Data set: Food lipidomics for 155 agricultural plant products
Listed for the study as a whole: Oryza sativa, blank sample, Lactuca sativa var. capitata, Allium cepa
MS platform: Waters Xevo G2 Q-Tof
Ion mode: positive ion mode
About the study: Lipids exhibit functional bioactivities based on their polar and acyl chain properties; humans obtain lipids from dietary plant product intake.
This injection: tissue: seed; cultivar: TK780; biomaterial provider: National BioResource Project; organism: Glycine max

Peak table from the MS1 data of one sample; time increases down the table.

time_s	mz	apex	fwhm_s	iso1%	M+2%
610	976.8934	1.7e3	18	-	-
610	1010.9095	1.1e3	8	-	-
610	227.1292	7.8e2	16	-	-
612	894.7530	2.2e3	24	49	-
612	399.3483	7.4e2	40	-	-
612	871.7427	6.6e2	10	-	-
614	939.8393	1.4e3	12	-	-
614	397.3817	9.9e2	10	-	-
614	1041.8989	9.1e2	14	-	-
614	954.7756	8.4e2	14	-	-
614	903.8300	8.3e2	14	-	-
616	1062.9459	1.7e3	15	-	-
617	1062.9649	1.8e3	14	-	-
617	1004.9052	1.1e3	12	-	-
617	1016.9118	1.0e3	10	-	-
617	933.6002	9.8e2	10	-	-
617	1046.9372	6.9e2	15	-	-
619	933.0685	1.6e3	12	-	-
619	1014.9052	1.4e3	15	-	-
622	1029.9198	2.2e3	13	49	-
622	427.3732	1.3e3	23	-	-
622	958.5643	1.2e3	8	-	-
622	1088.9587	1.0e3	8	-	-
622	449.3368	7.5e2	26	-	-
623	1028.9113	2.1e3	14	-	-
625	279.1616	1.6e3	7	-	-
625	149.0242	1.5e3	40	-	-
628	251.1859	1.9e3	60	-	-
628	985.0600	1.4e3	9	-	-
628	171.1466	1.0e3	11	-	-
628	1102.9875	7.9e2	9	-	-
630	1100.9678	2.0e3	9	-	-
630	902.8110	1.8e3	31	-	-
630	420.3134	1.0e3	20	-	-
630	227.1243	8.8e2	10	-	-
630	1072.9360	7.1e2	10	-	-
630	985.1095	6.4e2	10	-	-
632	876.8067	1.1e3	15	-	-
632	1016.9086	9.8e2	11	-	-
632	427.3821	9.5e2	12	-	-
632	151.1000	6.6e2	60	-	-
634	953.8325	7.9e2	10	-	-
634	193.1460	7.0e2	36	-	-
636	195.1246	9.1e2	23	-	-
636	237.1713	7.4e2	36	-	-
636	1042.9311	6.6e2	13	-	-
637	129.0996	1.1e3	15	-	-
637	309.2262	9.3e2	23	-	-
637	690.5051	6.8e2	10	-	-
637	870.7542	6.5e2	33	-	-
638	1051.9405	1.8e3	8	-	-
640	1004.9201	2.1e3	14	-	-
640	1005.9363	1.5e3	10	-	-
640	1050.9240	9.1e2	10	-	-
640	961.1394	7.3e2	11	-	-
642	982.8224	2.5e3	14	54	-
642	874.7795	2.2e3	27	-	-
642	873.7595	2.1e3	18	-	-
642	901.7906	1.5e3	14	-	-
642	420.3215	9.2e2	10	-	-
642	255.1572	7.8e2	17	-	-
642	877.8069	6.7e2	19	-	-
642	1034.9259	6.2e2	15	81	-
643	429.3719	1.5e3	36	-	-
643	872.7773	1.4e3	31	-	-
643	961.0492	1.3e3	13	-	-
643	1090.9804	1.2e3	14	-	-
643	1039.9407	1.1e3	11	-	-
643	960.6016	9.2e2	12	-	-
643	183.1046	6.0e2	21	-	-
643	1049.9293	5.9e2	12	-	-
645	1031.9316	2.4e3	14	64	-
645	962.7226	1.3e3	11	-	-
645	153.0915	8.4e2	11	-	-
645	114.0904	6.9e2	14	-	-
645	449.3436	6.3e2	10	-	-
645	193.1403	6.0e2	9	-	-
647	1076.9783	2.4e3	13	68	-
647	1030.9122	1.6e3	13	-	-
647	227.1273	8.6e2	16	-	-
647	1092.0004	8.2e2	12	-	-
649	967.8642	1.5e3	12	-	-
651	897.7780	1.5e3	6	-	-
651	444.4058	9.8e2	13	-	-
651	922.8702	9.8e2	15	51	-
651	1071.9659	6.6e2	10	-	-
651	875.7687	6.0e2	22	-	-
651	848.7459	5.7e2	18	-	-
652	1102.9780	1.7e3	11	91	-
652	1056.9413	1.6e3	6	91	-
652	714.5095	8.9e2	21	-	-
652	267.1599	6.6e2	11	-	-
653	237.1743	6.1e2	31	-	-
653	1042.9404	6.0e2	9	-	-
655	876.8055	8.9e2	16	-	-
655	904.8249	6.9e2	17	-	-
655	169.0859	1.0e3	20	-	-
655	901.8071	8.6e2	7	-	-
655	954.8498	6.7e2	6	-	-
657	1017.9403	1.0e3	8	-	-
658	228.1976	2.0e3	24	-	-
659	877.8062	6.5e2	7	-	-
660	1054.9538	1.9e3	6	54	18
660	1017.8675	1.6e3	7	-	-
660	1018.8845	1.4e3	9	47	-
660	420.3178	9.6e2	11	-	-
660	904.8019	7.5e2	12	-	-
660	187.1221	6.3e2	10	-	-
660	1034.8494	6.3e2	8	-	-
661	1053.9572	1.5e3	8	-	-
661	1016.9128	1.4e3	12	-	-
661	1054.9392	1.2e3	8	-	-
661	1018.8968	1.2e3	9	-	-
661	1033.8592	9.4e2	9	-	-
661	211.1372	6.4e2	16	-	-
662	995.8444	1.3e3	8	-	-
662	371.3077	9.6e2	14	-	-
662	211.1299	7.4e2	15	-	-
662	1045.9456	6.6e2	11	-	-
663	1016.9529	1.8e3	13	-	-
663	995.8317	1.1e3	7	85	-
663	309.2293	8.6e2	8	-	-
664	444.4081	8.1e2	10	-	-
664	449.3366	6.9e2	3	-	-
664	227.1280	6.3e2	13	-	-
665	936.8860	2.0e3	6	-	-
665	1022.8584	6.5e2	9	-	-
666	874.7794	2.1e3	7	-	-
666	897.7742	1.3e3	11	-	-
666	901.7973	1.1e3	10	-	-
666	211.1329	9.2e2	6	-	-
666	894.7294	7.3e2	8	-	-
666	978.8994	7.2e2	11	-	-
667	897.7581	1.5e3	7	-	-
667	1041.9456	1.2e3	9	78	-
667	937.8609	8.0e2	12	-	-
667	895.7533	7.5e2	9	-	-
668	876.7914	1.4e3	8	-	-
668	899.8056	1.4e3	3	-	-
668	937.9083	9.1e2	9	-	-
668	371.3177	8.7e2	11	-	-
668	444.3980	8.7e2	7	-	-
668	116.1075	6.5e2	5	-	-
668	111.0901	6.0e2	16	-	-
669	937.8960	1.1e3	12	-	-
669	155.1084	9.7e2	13	-	-
669	169.0897	6.1e2	10	-	-
670	1127.0603	2.2e3	10	80	58
670	984.8393	2.1e3	8	-	-
670	399.3530	8.4e2	5	-	-
670	400.3420	5.7e2	8	-	-
671	1128.0528	2.0e3	7	63	-
671	898.7732	1.6e3	10	-	-
671	1078.9900	1.1e3	6	-	-
671	195.1195	8.7e2	8	-	-
671	135.0988	7.7e2	7	-	-
671	963.7728	6.7e2	7	-	-
672	983.8354	2.0e3	9	-	-
672	205.0860	8.6e2	24	-	-
672	964.0824	7.8e2	3	-	-
672	978.9154	7.0e2	6	-	-
672	1080.0072	6.4e2	5	80	-
672	114.0921	6.2e2	7	-	-
672	1092.9928	6.0e2	5	-	-
673	139.0476	1.3e3	8	-	-
673	1033.9508	1.1e3	8	-	-
673	213.1086	7.4e2	5	-	-
673	169.0857	7.3e2	11	-	-
673	127.1120	6.7e2	7	-	-
673	875.7903	8.7e2	10	-	-
674	897.7807	1.5e3	9	-	-
674	900.7759	7.5e2	9	-	-
674	1018.9459	7.4e2	7	-	-
674	1045.9545	6.7e2	5	-	-
675	1031.9612	2.2e3	10	-	-
675	1002.9602	1.3e3	5	-	-
675	151.0961	1.1e3	14	-	-
676	988.7189	6.1e2	5	94	-
677	714.5093	6.8e2	9	-	-
679	1105.0112	1.2e3	8	-	-
679	1026.9376	9.0e2	3	70	-
679	102.0916	6.7e2	5	-	-
679	171.1487	1.5e3	3	-	-
679	1010.8350	1.3e3	3	-	-
679	1017.9821	1.2e3	4	40	-
680	872.7797	1.3e3	4	-	-
680	1058.9551	1.1e3	5	95	51
681	279.1593	1.8e3	57	-	-
681	244.1558	6.8e2	10	-	-
681	195.1309	6.2e2	8	-	-
681	1017.9470	2.3e3	6	-	-
681	188.9577	1.5e3	48	-	-
681	193.1447	1.3e3	39	-	-
681	280.1576	6.3e2	3	-	-
682	420.3225	1.2e3	4	-	-
682	228.1957	1.9e3	72	-	-
682	422.2977	6.8e2	6	-	-
682	903.8101	6.0e2	28	-	-
683	994.8693	2.5e3	6	-	-
683	1019.8941	1.4e3	5	69	-
